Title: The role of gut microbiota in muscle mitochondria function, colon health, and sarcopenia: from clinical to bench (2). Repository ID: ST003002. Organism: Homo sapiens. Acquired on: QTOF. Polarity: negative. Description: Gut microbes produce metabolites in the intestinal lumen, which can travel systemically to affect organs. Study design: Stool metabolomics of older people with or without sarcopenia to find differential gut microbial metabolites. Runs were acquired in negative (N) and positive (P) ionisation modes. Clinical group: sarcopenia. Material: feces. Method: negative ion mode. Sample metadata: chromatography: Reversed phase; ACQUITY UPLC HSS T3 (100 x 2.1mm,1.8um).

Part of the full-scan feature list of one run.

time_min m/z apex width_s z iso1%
7.74 499.330 8.3e2 4 - -
7.74 683.391 6.7e2 3 - -
7.74 707.434 3.4e2 2 - -
7.75 293.174 4.1e2 2 - -
7.75 197.963 3.6e2 5 - -
7.76 446.236 3.1e2 5 - -
7.77 474.260 4.7e2 3 - -
7.78 241.793 8.6e2 29 - -
7.78 182.930 2.7e2 15 - -
7.78 170.887 8.2e2 66 - -
7.78 449.325 4.2e2 3 - -
7.78 556.349 2.9e2 3 - -
7.79 447.310 1.5e3 4 1 35
7.79 493.356 1.0e3 4 1 53
7.79 316.134 4.0e2 8 - -
7.79 279.767 3.1e2 5 - -
7.80 451.215 5.1e2 9 - -
7.80 171.103 3.3e2 13 - -
7.81 483.286 4.0e2 4 - -
7.81 311.222 3.7e2 11 - -
7.82 497.292 7.0e2 10 - -
7.82 97.932 3.3e2 3 - -
7.82 277.770 3.3e2 18 - -
7.82 579.303 2.9e2 2 - -
7.82 634.888 2.7e2 4 - -
7.84 313.237 1.7e3 3 1 22
7.84 281.248 9.0e2 34 - -
7.84 199.902 6.6e2 25 - -
7.84 576.329 5.4e2 3 - -
7.84 349.214 5.1e2 3 - -
7.84 193.816 2.9e2 6 - -
7.84 247.893 2.6e2 6 - -
7.85 511.272 3.6e2 6 - -
7.86 222.952 1.2e3 35 - -
7.86 201.834 3.8e2 5 - -
7.87 389.268 1.6e3 4 1 33
7.87 425.245 3.5e2 2 - -
7.87 178.834 3.3e2 15 - -
7.87 269.248 3.2e2 5 - -
7.91 216.880 1.1e3 66 - -
